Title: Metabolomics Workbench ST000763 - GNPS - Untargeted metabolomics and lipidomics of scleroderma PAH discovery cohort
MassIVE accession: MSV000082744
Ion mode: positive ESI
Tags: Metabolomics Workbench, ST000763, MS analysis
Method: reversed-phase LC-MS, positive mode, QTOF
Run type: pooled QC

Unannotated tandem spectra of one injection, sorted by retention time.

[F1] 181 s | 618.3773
88.113|46  337.233|1  531.273|4  559.168|2  618.376|100

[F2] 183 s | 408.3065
57.074|2  71.086|3  113.134|3  149.022|100  167.033|15  195.123|6  221.172|5  250.172|6  261.156|2  266.171|4  279.158|8  391.283|70  391.339|3  408.306|14

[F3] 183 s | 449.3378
59.063|43  88.115|4  102.129|4  243.016|4  366.185|2  367.300|2  389.258|3  396.337|3  403.367|3  414.341|5  431.378|4  432.312|3  432.359|3  449.338|100

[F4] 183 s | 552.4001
119.086|6  142.941|6  184.072|33  278.220|1  448.210|2  455.136|2  493.268|2  498.446|2  511.282|24  534.375|2  534.438|2  534.462|7  535.338|7  552.399|100

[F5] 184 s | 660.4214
88.113|15  129.102|1  161.136|1  369.229|1  483.367|1  625.455|1  658.327|1  660.422|100

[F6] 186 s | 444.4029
100.112|6  309.211|4  310.214|12  323.225|31  324.229|100  363.369|3  381.372|5  383.247|3  384.250|18  384.282|9  409.370|6  427.309|3  444.399|8

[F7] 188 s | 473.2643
59.063|8  189.012|2  220.179|4  310.210|3  323.213|2  330.164|2  413.267|58  415.280|3  420.376|2  420.395|2  473.262|100

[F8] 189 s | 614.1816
245.227|6  263.237|13  281.245|45  299.258|10  317.269|33  329.241|4  330.249|5  554.257|2  555.159|3  555.183|2  561.484|16  579.496|31  597.505|30  614.177|100

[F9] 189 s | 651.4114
59.062|3  293.230|9  307.247|16  367.280|100  399.295|28  557.163|4  591.397|4  591.428|4  591.513|12  592.132|6  600.125|4  615.173|20  633.535|4  651.411|97

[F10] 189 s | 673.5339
329.242|100  367.281|18  389.261|6  613.499|3  673.532|70

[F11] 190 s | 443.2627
309.209|25  323.225|100  341.237|2  383.248|16  383.282|6  443.256|72

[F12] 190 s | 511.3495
59.063|18  166.973|2  184.071|2  185.080|1  331.223|4  367.282|4  368.303|1  391.260|2  451.265|3  451.382|3  455.133|4  458.405|2  473.368|2  511.354|100

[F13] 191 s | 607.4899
323.225|80  341.234|2  431.387|4  547.263|2  607.495|100

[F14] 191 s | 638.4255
59.063|14  184.072|1  367.280|1  377.088|1  582.246|3  585.510|1  603.508|1  621.310|11  621.496|1  636.383|1  638.426|100

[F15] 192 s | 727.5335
309.209|13  323.226|16  383.251|11  443.268|15  607.496|25  667.519|100  727.538|9

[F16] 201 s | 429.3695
59.063|58  88.112|8  89.117|2  102.126|3  103.132|4  165.087|7  165.095|2  213.122|3  342.189|2  394.371|12  412.369|4  429.371|100

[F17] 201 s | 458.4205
88.113|100  397.292|2  398.293|12  458.421|73

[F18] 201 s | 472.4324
100.110|3  102.128|100  301.143|6  315.187|6  413.267|51  414.256|6  414.273|26  419.393|3  423.353|3  437.383|3  437.405|6  455.358|3  455.408|4  472.431|78

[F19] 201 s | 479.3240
88.113|100  89.116|23  479.323|5

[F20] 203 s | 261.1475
83.085|7  98.975|100  99.979|20  99.986|8  140.001|35  140.009|21  141.002|16  158.992|30  159.022|7  159.033|20  160.000|20  160.035|42  201.062|30  220.109|8

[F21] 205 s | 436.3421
71.087|3  113.134|4  149.023|49  167.032|11  195.128|2  261.149|2  279.158|9  353.213|3  391.283|56  418.337|1  419.252|1  419.317|2  419.367|2  436.340|100

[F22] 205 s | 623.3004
59.063|10  100.111|1  233.077|2  409.340|2  561.233|3  563.217|5  563.315|1  563.388|3  623.296|100

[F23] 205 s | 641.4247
111.093|3  219.173|100  250.176|5  361.232|7  413.258|4  458.390|3  458.407|5  581.201|2  582.393|11  583.383|2  606.498|4  624.289|2  624.360|2  624.396|5

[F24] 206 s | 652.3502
88.114|16  184.072|1  261.113|1  262.126|2  447.295|1  590.232|1  616.191|1  635.348|3  635.388|1  652.348|100

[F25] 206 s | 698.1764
521.137|9  594.170|14  638.153|100  638.312|3  656.168|4  698.176|49

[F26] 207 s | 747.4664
177.090|6  276.096|17  294.106|5  382.140|6  400.146|5  438.200|12  456.209|5  506.192|35  562.251|41  600.305|8  618.314|100  674.378|40  730.435|26  747.467|72

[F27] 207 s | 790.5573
184.073|15  772.544|24  790.555|100

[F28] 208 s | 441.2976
88.114|11  102.130|5  298.945|3  321.206|6  381.183|3  381.240|3  381.248|3  381.266|4  383.307|30  406.366|8  423.257|3  423.382|3  424.396|4  441.301|100

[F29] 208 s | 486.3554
88.113|25  217.964|3  327.280|2  337.237|2  383.271|2  399.242|1  426.066|1  437.343|1  445.127|2  451.362|7  451.419|2  469.334|1  469.411|2  486.361|100

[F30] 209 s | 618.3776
88.113|22  500.154|1  531.274|1  545.165|1  559.162|4  577.196|1  618.375|100

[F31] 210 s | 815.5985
184.071|15  185.081|7  413.265|100  415.273|3  425.216|7  425.317|32  754.623|2  755.404|4  756.102|5  780.545|5  797.498|2  797.538|13  797.566|5  797.589|2

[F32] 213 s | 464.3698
74.098|71  88.114|5  165.091|58  171.137|2  205.125|2  341.013|9  429.089|18  429.373|52  446.370|3  447.101|8  447.287|17  447.349|3  447.382|2  464.375|100

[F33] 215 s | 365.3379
67.056|3  81.072|4  84.083|3  88.111|2  109.103|38  236.160|3  264.139|3  282.135|6  323.165|5  323.211|10  330.262|3  347.298|6  347.322|4  365.333|100

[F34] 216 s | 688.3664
105.072|7  149.024|4  271.139|4  285.170|9  391.285|14  395.202|3  413.217|4  431.227|30  483.191|4  511.246|7  549.271|13  551.288|45  671.346|59  688.369|100

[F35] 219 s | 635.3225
163.111|2  219.175|4  223.052|1  241.197|1  271.206|2  279.114|2  335.178|1  361.098|2  411.070|1  467.138|7  523.201|15  579.264|21  618.180|2  635.325|100

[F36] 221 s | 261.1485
98.976|100  99.979|14  140.005|22  141.005|39  141.041|8  158.998|27  159.027|27  159.040|6  159.996|9  160.004|6  160.034|24  200.058|10  201.074|7  219.057|7

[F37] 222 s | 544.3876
88.114|15  167.987|1  227.088|2  237.218|2  255.236|1  413.258|2  461.221|2  484.130|2  484.360|4  491.443|1  509.355|5  509.446|2  526.476|2  544.390|100

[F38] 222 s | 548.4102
102.128|13  102.134|11  119.083|18  251.202|10  263.130|16  279.237|16  375.321|10  397.203|9  489.236|20  507.121|15  513.349|7  531.274|100  531.441|50  548.416|20

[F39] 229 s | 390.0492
83.050|9  102.065|9  129.054|26  130.052|7  131.058|11  147.068|13  149.068|11  341.284|7  341.316|10  348.986|20  349.061|29  355.283|7  373.301|8  373.324|100

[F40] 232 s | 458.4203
88.114|100  155.028|4  173.042|7  285.169|8  363.331|3  371.205|3  381.308|6  397.284|10  398.295|57  399.240|4  441.321|7  441.348|3  441.366|2  458.421|89

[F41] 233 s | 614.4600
133.065|2  177.091|27  279.228|2  281.245|3  317.266|2  415.227|4  496.155|2  555.165|6  579.371|2  579.487|4  597.408|2  597.494|3  597.519|3  614.460|100

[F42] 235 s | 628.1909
207.034|5  223.063|21  241.074|4  266.999|15  281.052|17  297.083|7  341.019|15  355.070|79  371.100|100  429.090|16  445.119|27  593.155|8  611.164|7  628.193|73

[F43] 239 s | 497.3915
59.063|27  88.109|1  88.116|1  377.191|4  415.265|12  437.348|6  439.366|6  462.362|6  462.401|4  479.325|5  479.407|2  480.429|12  497.393|100

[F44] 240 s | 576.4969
123.117|2  137.132|2  209.152|3  223.169|2  261.224|3  279.232|62  375.320|3  447.345|5  523.451|4  541.462|11  559.471|96  576.495|100

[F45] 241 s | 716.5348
119.086|2  149.024|4  167.032|2  177.090|15  326.157|2  326.342|10  391.286|8  413.251|2  616.155|3  617.185|7  656.407|2  699.364|4  699.497|3  716.525|100

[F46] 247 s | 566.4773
88.114|21  147.119|2  161.134|2  369.351|100  566.471|94

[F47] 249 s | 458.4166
88.113|100  155.032|3  286.176|3  398.296|18  423.390|2  441.325|2  458.419|73

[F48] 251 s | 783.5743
351.255|5  393.298|91  413.266|42  663.560|13  723.602|5  765.509|2  765.540|2  783.568|100

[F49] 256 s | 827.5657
100.112|5  184.074|3  304.026|1  391.282|2  392.289|1  413.265|2  436.341|3  437.193|5  437.345|4  478.388|1  664.376|1  767.459|11  809.576|3  827.575|100

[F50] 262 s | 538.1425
207.032|44  223.063|100  265.022|5  281.051|95  297.079|11  299.061|23  369.301|5  497.278|7  503.108|10  503.444|6  521.124|44  521.337|5  521.455|7  538.147|55

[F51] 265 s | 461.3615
149.059|8  177.054|18  177.091|2  179.068|5  233.120|3  355.219|4  360.324|7  378.246|3  401.231|3  419.347|26  425.345|5  429.373|2  443.352|47  461.367|100

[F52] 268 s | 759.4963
177.127|6  184.073|7  219.174|50  368.423|4  369.425|5  421.325|4  518.196|2  699.379|3  724.485|2  741.516|8  741.547|4  742.458|10  742.490|5  759.502|100

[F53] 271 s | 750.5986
413.266|100  750.600|23

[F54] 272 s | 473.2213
117.010|2  147.020|16  147.117|4  159.020|2  165.030|6  210.991|4  229.003|7  305.034|8  361.096|16  417.158|100  473.220|45

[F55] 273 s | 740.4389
88.113|11  324.334|15  350.344|93  413.277|5  414.279|15  415.270|5  491.371|7  517.222|8  619.398|10  653.343|36  680.380|4  705.531|3  723.349|5  740.448|100

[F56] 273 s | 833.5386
163.113|2  219.173|6  362.167|2  417.157|23  486.218|3  498.218|3  592.264|16  648.328|11  704.387|10  742.443|3  760.451|3  798.490|2  815.566|2  833.539|100

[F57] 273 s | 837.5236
149.023|2  166.093|3  219.179|4  279.166|3  391.286|15  392.284|5  393.378|1  429.374|4  442.197|2  451.362|5  775.300|3  820.494|11  820.670|2  837.526|100

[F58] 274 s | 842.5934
184.072|12  413.263|2  414.268|2  451.378|2  452.375|3  742.496|1  824.576|16  842.586|100

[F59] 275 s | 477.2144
147.117|3  159.080|4  193.041|3  213.164|5  215.143|15  223.052|22  243.174|6  271.205|26  279.114|39  305.034|22  335.177|71  361.096|52  417.158|100  477.214|9

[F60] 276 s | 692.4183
88.114|5  133.981|1  184.073|3  185.078|1  338.335|4  369.341|2  413.257|1  605.294|2  605.317|8  632.177|7  641.314|3  657.356|5  692.419|100

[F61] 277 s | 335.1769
57.073|6  149.024|17  205.077|3  215.154|3  223.049|7  243.171|8  243.191|3  271.211|18  277.134|3  279.116|29  281.127|11  283.143|6  293.190|8  335.176|100

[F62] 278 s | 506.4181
88.113|100  102.133|3  116.140|10  377.093|17  433.149|42  433.160|6  433.243|6  488.452|3  489.210|33  489.309|29  489.357|10  489.426|3

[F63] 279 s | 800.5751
184.072|17  641.513|4  782.564|78  800.570|100

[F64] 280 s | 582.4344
129.056|7  147.066|5  223.051|2  267.270|5  335.174|3  413.327|74  431.334|100  453.123|3  509.184|11  529.492|4  547.398|8  565.248|39  565.411|82  582.435|26

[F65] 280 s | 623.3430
223.052|13  224.056|11  272.209|9  279.115|10  280.118|13  335.177|7  336.181|14  337.183|10  454.126|16  455.129|24  510.188|53  511.191|100  566.251|22  567.253|84

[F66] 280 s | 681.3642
215.143|3  223.052|6  271.206|8  279.115|9  335.177|15  397.059|3  453.122|14  509.183|39  565.246|45  621.307|100  622.319|4  681.373|10

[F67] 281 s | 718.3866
81.069|6  97.078|16  98.062|1  98.080|3  98.096|1  184.071|27  185.075|12  509.179|3  617.157|3  617.187|15  718.383|100

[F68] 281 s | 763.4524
143.118|16  143.154|100  616.175|5  621.319|3  703.297|13  721.310|2  763.448|58

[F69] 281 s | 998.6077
378.181|5  378.241|2  378.266|5  643.287|80  643.336|5  644.292|100  998.607|86

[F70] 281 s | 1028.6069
391.286|2  509.183|5  565.249|8  621.310|100  638.337|34  1028.611|12

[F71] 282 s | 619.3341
149.095|11  293.093|8  337.158|13  431.137|28  431.154|19  453.146|5  509.191|67  560.126|16  560.169|100  565.258|5

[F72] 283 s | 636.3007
184.073|6  281.093|4  337.157|19  509.165|6  509.187|6  565.241|10  589.291|4  601.512|5  619.295|100  619.425|8  621.276|6  621.310|28  622.311|9  636.302|20

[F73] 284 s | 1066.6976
165.091|19  429.373|30  446.398|2  621.315|1  1049.674|32  1066.701|100

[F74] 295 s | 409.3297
71.087|7  149.023|100  150.026|48  151.073|7  165.092|8  167.033|17  168.036|10  177.090|4  191.106|5  279.160|8  280.163|8  321.243|4  392.287|71  409.332|56

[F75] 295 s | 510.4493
88.114|85  123.117|4  135.116|3  184.075|3  269.251|3  435.426|5  457.452|7  469.385|5  475.373|3  475.450|14  492.473|4  493.351|3  493.461|14  510.452|100

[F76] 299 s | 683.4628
59.064|4  494.404|2  500.500|2  510.188|4  545.285|2  567.256|2  610.250|2  622.318|3  623.189|2  623.316|20  623.437|2  624.475|3  642.277|2  683.464|100

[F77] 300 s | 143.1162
59.062|44  60.048|3  84.083|35  101.109|75  102.090|12  102.097|10  143.118|100

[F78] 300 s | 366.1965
88.112|46  127.088|3  181.060|5  201.040|15  223.104|9  265.123|4  279.092|100  282.167|4  282.181|3  284.296|29  296.916|6  331.966|3  349.192|3  366.196|44

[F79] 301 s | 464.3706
74.098|100  165.091|8  178.097|6  205.115|9  338.357|9  417.307|6  417.322|10  417.344|10  418.385|6  431.090|6  446.348|10  446.369|31  447.351|10  447.420|26

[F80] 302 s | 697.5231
146.981|1  514.457|25  638.449|44  697.521|100

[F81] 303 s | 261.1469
98.977|100  99.981|24  102.129|9  140.000|26  141.006|29  158.993|12  159.033|36  160.037|23  174.119|8  200.059|30  201.030|26  201.048|19  202.118|13  244.197|14

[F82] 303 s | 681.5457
335.178|1  433.158|1  453.127|1  468.485|1  474.470|1  492.483|2  498.487|15  509.172|1  509.194|2  565.252|3  621.308|11  622.478|33  639.318|1  681.552|100

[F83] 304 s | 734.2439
184.073|21  185.076|3  616.177|100  674.227|21  675.547|10  676.545|94  734.249|10

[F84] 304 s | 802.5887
184.073|13  185.073|1  635.433|1  697.520|2  722.518|1  722.551|4  743.449|1  743.472|1  782.500|1  784.583|31  785.455|1  785.521|1  802.587|100

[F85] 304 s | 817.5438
163.112|7  219.174|12  470.228|4  526.287|2  576.269|18  632.325|29  670.385|2  688.394|72  697.531|2  713.487|3  744.459|18  757.524|2  800.515|7  817.547|100

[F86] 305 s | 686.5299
184.073|34  514.455|17  515.467|3  638.452|38  639.438|3  639.463|3  645.295|7  651.501|3  669.430|3  669.508|2  675.544|100  676.526|4  676.564|5  686.522|53

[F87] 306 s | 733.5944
184.073|68  282.279|21  547.329|3  616.177|9  638.142|4  638.174|4  675.543|100  715.577|7  716.525|21

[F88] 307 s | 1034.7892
413.267|60  414.269|64  616.181|8  638.445|5  643.294|98  644.295|100  697.522|46  698.532|26  783.509|6  895.221|14  965.302|9  972.439|8  972.591|5  974.525|5

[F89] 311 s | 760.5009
184.073|24  185.076|4  701.558|8  702.561|100

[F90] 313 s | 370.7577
59.061|1  86.101|1  162.946|19  166.055|2  184.077|1  222.025|4  239.145|1  262.250|11  263.251|2  332.211|2  353.339|2  361.250|5  361.750|22  370.758|100

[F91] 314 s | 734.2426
616.174|100  674.229|22  734.245|11
